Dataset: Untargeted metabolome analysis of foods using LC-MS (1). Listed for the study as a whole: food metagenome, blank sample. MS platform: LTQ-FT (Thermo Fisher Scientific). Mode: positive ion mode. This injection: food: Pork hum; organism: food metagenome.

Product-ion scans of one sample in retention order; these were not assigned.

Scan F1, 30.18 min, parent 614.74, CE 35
500.284 (38), 538.041 (37), 565.229 (30), 566.213 (37), 568.518 (41), 588.748 (27), 593.670 (76), 596.474 (45), 597.487 (90), 598.662 (36), 602.611 (100), 603.400 (49), 605.435 (42), 606.368 (28)

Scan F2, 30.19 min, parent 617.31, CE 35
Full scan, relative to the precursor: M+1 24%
340.218 (21), 358.056 (25), 359.285 (16), 453.248 (69), 470.571 (23), 471.240 (100), 567.191 (20), 583.831 (24), 592.439 (28), 593.951 (18), 598.522 (17), 599.347 (49), 604.521 (20), 608.259 (42)

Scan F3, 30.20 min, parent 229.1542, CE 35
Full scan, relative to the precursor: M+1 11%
86.018 (6), 115.916 (100)

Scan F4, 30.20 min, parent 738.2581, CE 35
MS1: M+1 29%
589.245 (58), 590.282 (100), 610.184 (20), 652.998 (32), 664.798 (18), 672.193 (17), 686.092 (18), 688.646 (21), 689.594 (31), 692.870 (18), 714.119 (30), 715.301 (19), 719.686 (21), 721.270 (46)

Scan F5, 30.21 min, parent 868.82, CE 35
356.409 (2), 615.469 (2), 733.844 (5), 767.716 (2), 816.208 (2), 819.161 (6), 830.705 (100), 831.394 (5), 838.474 (4), 842.047 (2), 850.393 (3), 859.642 (4)

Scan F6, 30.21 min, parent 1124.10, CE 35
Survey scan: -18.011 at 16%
732.252 (24), 764.040 (25), 791.214 (13), 931.544 (23), 949.610 (41), 997.790 (44), 1013.519 (34), 1027.613 (20), 1105.774 (28), 1106.570 (100), 1114.097 (89)

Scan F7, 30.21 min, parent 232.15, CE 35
84.930 (44), 172.994 (100), 186.045 (3), 190.893 (2)

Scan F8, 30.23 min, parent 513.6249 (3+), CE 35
441.587 (7), 442.223 (9), 459.480 (10), 465.521 (13), 469.060 (14), 474.888 (31), 653.884 (16), 661.935 (22), 662.663 (11), 685.534 (8), 703.284 (29), 706.151 (20), 711.528 (100), 712.239 (60)

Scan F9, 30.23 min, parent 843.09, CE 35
584.275 (28), 671.087 (100), 671.745 (24), 734.388 (18), 747.851 (46), 755.278 (30), 774.209 (28), 785.810 (25), 813.166 (19), 816.228 (24), 817.087 (37), 821.583 (34), 825.186 (27), 828.611 (19)

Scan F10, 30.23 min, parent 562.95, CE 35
344.250 (17), 448.287 (21), 457.262 (25), 486.002 (18), 497.063 (27), 514.363 (16), 533.965 (25), 540.092 (24), 542.913 (46), 544.456 (24), 547.120 (18), 550.406 (100), 553.538 (37), 554.503 (24)

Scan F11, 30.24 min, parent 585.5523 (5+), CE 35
465.248 (27), 471.425 (41), 556.730 (47), 566.163 (100), 662.089 (56), 682.650 (46), 707.475 (38), 765.804 (33), 1899.268 (28), 1932.716 (76), 1966.450 (51), 1978.284 (81), 1979.200 (44), 1995.717 (82)

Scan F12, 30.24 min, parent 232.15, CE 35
154.200 (3), 173.012 (100)

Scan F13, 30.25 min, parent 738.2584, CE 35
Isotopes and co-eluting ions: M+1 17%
460.279 (4), 571.289 (6), 589.238 (100), 591.144 (6), 602.048 (6), 609.199 (20), 614.247 (7), 664.716 (5), 676.686 (4), 702.123 (5), 703.483 (4), 704.171 (4), 720.158 (31), 721.068 (7)

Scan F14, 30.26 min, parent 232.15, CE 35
154.813 (5), 173.015 (100)

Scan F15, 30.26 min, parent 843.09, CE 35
625.708 (44), 662.669 (45), 670.891 (100), 675.824 (45), 699.236 (61), 755.209 (59), 764.200 (47), 794.059 (56), 804.914 (72), 807.805 (55), 822.776 (86), 823.889 (47), 831.584 (54), 833.567 (62)

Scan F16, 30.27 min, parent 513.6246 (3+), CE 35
403.865 (9), 436.260 (7), 441.853 (12), 465.548 (16), 469.038 (7), 474.845 (13), 501.867 (7), 505.208 (6), 604.762 (6), 662.171 (46), 702.928 (16), 703.566 (6), 705.941 (6), 711.634 (100)

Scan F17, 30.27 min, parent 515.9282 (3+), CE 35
439.567 (5), 446.358 (6), 454.084 (14), 493.471 (5), 494.465 (7), 504.249 (11), 558.978 (17), 559.627 (13), 616.617 (9), 623.641 (13), 649.190 (10), 680.716 (100), 687.483 (6), 699.141 (5)

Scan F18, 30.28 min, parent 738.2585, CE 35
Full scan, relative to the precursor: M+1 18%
442.377 (7), 460.106 (17), 571.212 (6), 589.219 (100), 609.243 (19), 673.194 (8), 688.333 (5), 694.139 (4), 702.143 (7), 704.921 (5), 713.084 (5), 720.194 (33), 725.218 (8), 730.245 (4)

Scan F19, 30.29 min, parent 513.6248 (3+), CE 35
403.881 (17), 441.710 (11), 463.419 (8), 465.454 (15), 474.840 (15), 489.380 (11), 593.181 (7), 604.954 (14), 653.134 (8), 662.269 (30), 702.824 (14), 703.599 (11), 706.192 (7), 711.701 (100)

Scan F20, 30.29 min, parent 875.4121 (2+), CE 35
577.344 (31), 754.595 (46), 763.629 (92), 772.716 (69), 789.352 (28), 807.042 (28), 816.160 (25), 857.411 (54), 858.059 (68), 1173.648 (100), 1174.719 (31), 1179.601 (52), 1180.698 (41), 1294.591 (31)

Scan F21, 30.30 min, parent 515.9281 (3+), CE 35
446.499 (8), 460.081 (6), 465.987 (15), 487.162 (9), 503.584 (9), 504.358 (10), 509.351 (8), 559.260 (30), 616.361 (7), 623.510 (16), 633.398 (8), 649.153 (11), 680.682 (100), 698.929 (7)

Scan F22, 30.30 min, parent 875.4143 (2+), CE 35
571.305 (25), 705.105 (19), 758.535 (20), 763.634 (100), 772.554 (38), 776.515 (20), 831.001 (20), 857.590 (27), 900.894 (21), 1065.678 (22), 1173.598 (63), 1174.602 (21), 1179.642 (37), 1294.571 (28)

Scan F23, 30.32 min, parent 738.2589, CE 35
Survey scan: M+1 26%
424.145 (5), 460.034 (13), 571.289 (11), 589.238 (100), 609.293 (12), 691.891 (7), 702.257 (7), 703.232 (10), 705.178 (6), 706.245 (5), 713.997 (5), 716.308 (6), 720.262 (34), 723.020 (4)

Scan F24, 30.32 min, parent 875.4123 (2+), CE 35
553.531 (19), 571.339 (24), 577.358 (31), 763.712 (90), 772.609 (33), 798.170 (41), 807.107 (40), 816.162 (32), 857.786 (67), 1173.675 (100), 1174.507 (26), 1179.641 (45), 1180.623 (19), 1294.600 (22)

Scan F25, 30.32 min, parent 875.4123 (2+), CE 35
577.298 (41), 714.118 (36), 754.846 (37), 763.538 (100), 772.327 (43), 773.024 (37), 807.032 (48), 816.720 (32), 857.737 (63), 1173.635 (90), 1174.619 (49), 1179.702 (50), 1294.645 (29), 1295.614 (29)

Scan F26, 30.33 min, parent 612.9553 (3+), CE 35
332.177 (7), 553.664 (15), 563.211 (8), 568.903 (67), 575.586 (7), 583.938 (7), 595.557 (7), 601.479 (19), 689.788 (10), 732.979 (9), 753.638 (100), 754.568 (7), 796.502 (10), 852.426 (12)

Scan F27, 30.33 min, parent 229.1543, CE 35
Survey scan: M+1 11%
70.944 (4), 86.039 (8), 86.998 (9), 115.883 (100), 116.908 (93), 184.198 (4), 211.968 (3)

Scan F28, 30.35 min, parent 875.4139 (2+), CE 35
571.328 (23), 577.324 (33), 705.188 (20), 754.596 (45), 763.719 (69), 772.643 (79), 797.950 (29), 807.053 (23), 816.156 (26), 857.681 (100), 1173.595 (57), 1179.658 (61), 1180.710 (19), 1294.624 (17)

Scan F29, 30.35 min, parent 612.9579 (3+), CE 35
531.492 (16), 538.258 (9), 568.858 (55), 585.520 (10), 595.589 (11), 601.091 (10), 601.873 (17), 626.830 (10), 671.907 (21), 685.341 (10), 753.532 (100), 771.988 (9), 853.164 (13), 1837.095 (20)

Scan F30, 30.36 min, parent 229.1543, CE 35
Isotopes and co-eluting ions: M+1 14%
69.931 (2), 70.941 (4), 85.966 (3), 115.920 (100), 116.974 (93), 212.112 (5), 214.893 (9)

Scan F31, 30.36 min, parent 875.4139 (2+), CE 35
577.490 (26), 754.661 (31), 763.617 (62), 772.617 (49), 789.132 (22), 798.627 (15), 807.212 (21), 816.030 (25), 857.664 (100), 1173.620 (67), 1174.701 (28), 1179.661 (24), 1180.623 (31), 1294.771 (20)

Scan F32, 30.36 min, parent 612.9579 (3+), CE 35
538.287 (13), 562.273 (12), 563.794 (20), 568.738 (94), 604.940 (17), 626.798 (15), 689.470 (16), 732.586 (15), 753.395 (100), 754.040 (84), 852.603 (25), 853.365 (23), 1792.399 (16), 1799.142 (28)

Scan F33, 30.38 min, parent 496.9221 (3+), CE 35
446.419 (45), 456.860 (53), 465.843 (40), 466.505 (17), 473.706 (16), 484.329 (18), 485.306 (63), 487.473 (60), 513.195 (22), 559.215 (100), 611.281 (18), 617.423 (43), 841.357 (20), 912.386 (46)

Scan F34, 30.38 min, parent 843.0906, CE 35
653.792 (36), 662.179 (47), 670.782 (30), 671.711 (45), 710.098 (35), 716.907 (36), 781.864 (26), 786.131 (30), 800.343 (37), 807.205 (27), 811.400 (53), 824.940 (100), 833.790 (59), 834.749 (29)

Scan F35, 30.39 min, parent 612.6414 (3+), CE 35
535.089 (12), 538.325 (12), 553.501 (12), 569.180 (46), 577.201 (11), 595.322 (18), 605.058 (15), 657.551 (21), 669.290 (13), 689.993 (14), 732.453 (15), 753.547 (100), 813.386 (11), 853.313 (28)

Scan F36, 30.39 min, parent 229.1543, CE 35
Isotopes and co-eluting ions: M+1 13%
69.945 (3), 70.899 (6), 87.003 (4), 115.931 (100), 117.013 (81), 171.155 (3), 212.076 (3)

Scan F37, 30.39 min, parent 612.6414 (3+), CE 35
538.441 (13), 553.806 (10), 562.936 (9), 568.949 (52), 595.449 (9), 601.331 (14), 603.804 (13), 657.390 (21), 672.095 (15), 732.521 (9), 753.629 (100), 754.632 (13), 852.610 (22), 853.377 (10)

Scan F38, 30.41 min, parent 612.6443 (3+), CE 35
538.381 (20), 565.722 (11), 568.846 (32), 585.369 (9), 596.237 (14), 601.211 (13), 657.184 (23), 659.629 (8), 671.749 (21), 687.412 (8), 697.350 (10), 753.547 (100), 852.492 (20), 853.160 (14)

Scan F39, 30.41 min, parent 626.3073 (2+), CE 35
367.347 (24), 384.454 (45), 512.483 (18), 568.658 (29), 569.417 (25), 573.392 (22), 604.418 (19), 607.000 (16), 611.209 (24), 641.632 (23), 740.284 (69), 754.755 (15), 868.406 (100), 1078.342 (40)

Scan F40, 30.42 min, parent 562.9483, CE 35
326.085 (37), 447.779 (30), 487.442 (26), 490.096 (32), 512.561 (29), 529.416 (27), 535.223 (40), 542.192 (26), 545.375 (35), 549.569 (43), 550.234 (100), 551.120 (42), 552.048 (29), 553.952 (52)

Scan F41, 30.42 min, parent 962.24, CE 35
755.963 (39), 780.067 (77), 873.050 (28), 902.786 (56), 913.734 (26), 915.060 (32), 916.592 (54), 920.016 (75), 930.259 (30), 933.812 (23), 935.237 (54), 939.619 (100), 940.539 (38), 944.272 (47)

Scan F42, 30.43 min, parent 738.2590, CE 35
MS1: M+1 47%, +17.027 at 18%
589.314 (77), 590.210 (100), 610.294 (23), 685.280 (23), 689.994 (17), 696.769 (23), 703.530 (19), 706.742 (22), 715.667 (29), 716.793 (17), 720.574 (31), 721.337 (73), 728.028 (44), 730.826 (17)

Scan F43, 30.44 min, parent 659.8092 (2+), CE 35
550.909 (34), 586.244 (28), 591.589 (23), 600.317 (100), 600.997 (20), 628.046 (39), 631.403 (15), 649.796 (13), 651.179 (21), 735.100 (19), 802.369 (13), 987.524 (17), 1100.479 (59), 1101.456 (15)

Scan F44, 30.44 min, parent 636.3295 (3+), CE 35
587.984 (31), 594.153 (35), 624.787 (33), 625.738 (28), 627.220 (18), 746.250 (37), 823.979 (88), 824.745 (49), 832.289 (16), 881.384 (100), 882.178 (24), 890.252 (30), 1830.743 (16), 1903.543 (45)

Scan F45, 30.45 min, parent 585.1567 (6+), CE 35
492.536 (46), 501.611 (24), 509.485 (20), 559.730 (22), 562.714 (24), 622.959 (21), 623.776 (18), 627.560 (100), 649.291 (50), 1894.540 (26), 1910.049 (18), 1946.918 (35), 1967.360 (22), 1977.786 (71)

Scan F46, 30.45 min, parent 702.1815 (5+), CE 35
655.135 (8), 674.948 (14), 691.615 (13), 806.996 (9), 811.183 (54), 1935.639 (9), 1951.371 (11), 1956.964 (13), 1963.297 (8), 1984.284 (8), 1987.204 (46), 1988.451 (20), 1991.963 (14), 1993.525 (100)

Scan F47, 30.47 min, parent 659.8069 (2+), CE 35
543.589 (12), 551.032 (30), 586.238 (14), 591.819 (42), 600.383 (100), 623.428 (14), 627.326 (15), 628.096 (19), 642.340 (26), 651.017 (20), 771.251 (12), 987.418 (16), 1100.464 (67), 1101.579 (24)

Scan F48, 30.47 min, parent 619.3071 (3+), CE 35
502.479 (8), 505.928 (13), 537.659 (8), 606.714 (10), 641.060 (11), 677.821 (30), 694.961 (9), 722.090 (9), 742.200 (24), 805.969 (25), 853.836 (8), 861.289 (8), 862.516 (100), 863.139 (30)

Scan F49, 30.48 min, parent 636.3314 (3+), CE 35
593.665 (15), 621.811 (12), 625.251 (41), 689.762 (15), 746.267 (32), 815.620 (14), 824.316 (100), 825.068 (23), 872.589 (19), 881.221 (83), 882.076 (27), 890.242 (15), 1898.405 (14), 1904.310 (16)

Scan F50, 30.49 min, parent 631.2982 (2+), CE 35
513.586 (22), 522.400 (18), 557.777 (43), 562.969 (37), 571.835 (96), 613.658 (61), 622.488 (18), 728.143 (14), 912.396 (15), 930.415 (19), 1025.486 (93), 1026.610 (23), 1043.524 (100), 1044.586 (19)

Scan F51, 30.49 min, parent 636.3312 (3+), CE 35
575.275 (14), 587.885 (15), 594.074 (14), 621.628 (13), 625.016 (44), 689.763 (12), 737.400 (16), 746.159 (32), 774.748 (17), 824.229 (100), 831.995 (20), 881.350 (81), 890.294 (13), 1904.249 (17)

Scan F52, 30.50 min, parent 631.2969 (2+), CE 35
522.307 (19), 558.061 (14), 563.081 (37), 571.872 (100), 613.607 (44), 685.712 (13), 688.049 (11), 703.551 (11), 912.523 (12), 930.450 (11), 1025.482 (62), 1026.505 (16), 1043.505 (49), 1044.689 (16)

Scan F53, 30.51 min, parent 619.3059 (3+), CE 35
502.380 (7), 505.883 (5), 537.793 (9), 557.464 (5), 575.512 (5), 601.708 (9), 669.258 (5), 678.042 (26), 722.149 (8), 742.249 (23), 806.035 (18), 811.162 (5), 862.794 (100), 863.707 (6)

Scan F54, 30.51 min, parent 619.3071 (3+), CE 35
414.437 (7), 502.362 (11), 505.870 (11), 537.764 (14), 565.659 (5), 640.803 (5), 669.260 (7), 677.912 (33), 722.162 (6), 742.009 (22), 806.063 (19), 853.744 (7), 862.679 (100), 1851.766 (7)

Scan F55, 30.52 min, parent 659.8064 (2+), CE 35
543.635 (12), 550.836 (25), 586.345 (32), 591.301 (13), 591.946 (13), 600.366 (100), 623.306 (26), 627.904 (55), 629.583 (12), 642.318 (12), 650.648 (23), 722.499 (18), 1100.486 (50), 1101.577 (13)

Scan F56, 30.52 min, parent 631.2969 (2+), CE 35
513.620 (9), 522.464 (22), 553.768 (8), 558.028 (20), 562.757 (16), 563.425 (18), 572.057 (100), 613.367 (17), 614.091 (18), 912.341 (12), 1025.415 (39), 1026.568 (18), 1043.495 (31), 1044.635 (17)

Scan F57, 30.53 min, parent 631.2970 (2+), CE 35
513.400 (24), 522.283 (19), 557.664 (22), 562.800 (37), 563.498 (21), 571.806 (100), 572.559 (22), 613.270 (48), 614.111 (17), 912.310 (13), 1025.476 (75), 1026.657 (29), 1043.464 (69), 1044.542 (39)

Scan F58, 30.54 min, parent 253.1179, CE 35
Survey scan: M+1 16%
166.043 (100), 207.115 (61), 235.030 (78)

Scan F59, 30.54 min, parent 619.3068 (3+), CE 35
414.278 (5), 502.506 (7), 506.012 (7), 537.683 (14), 608.027 (10), 652.966 (5), 678.000 (21), 695.119 (5), 722.113 (7), 742.100 (27), 806.142 (17), 862.796 (100), 863.667 (17), 1810.148 (7)

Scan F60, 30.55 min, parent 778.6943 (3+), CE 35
687.319 (37), 719.088 (24), 725.060 (32), 747.949 (25), 753.982 (75), 1030.287 (100), 1031.185 (26), 1086.816 (96), 1925.212 (27), 1939.011 (26), 1955.287 (17), 1975.147 (25), 1976.041 (40), 1998.604 (37)
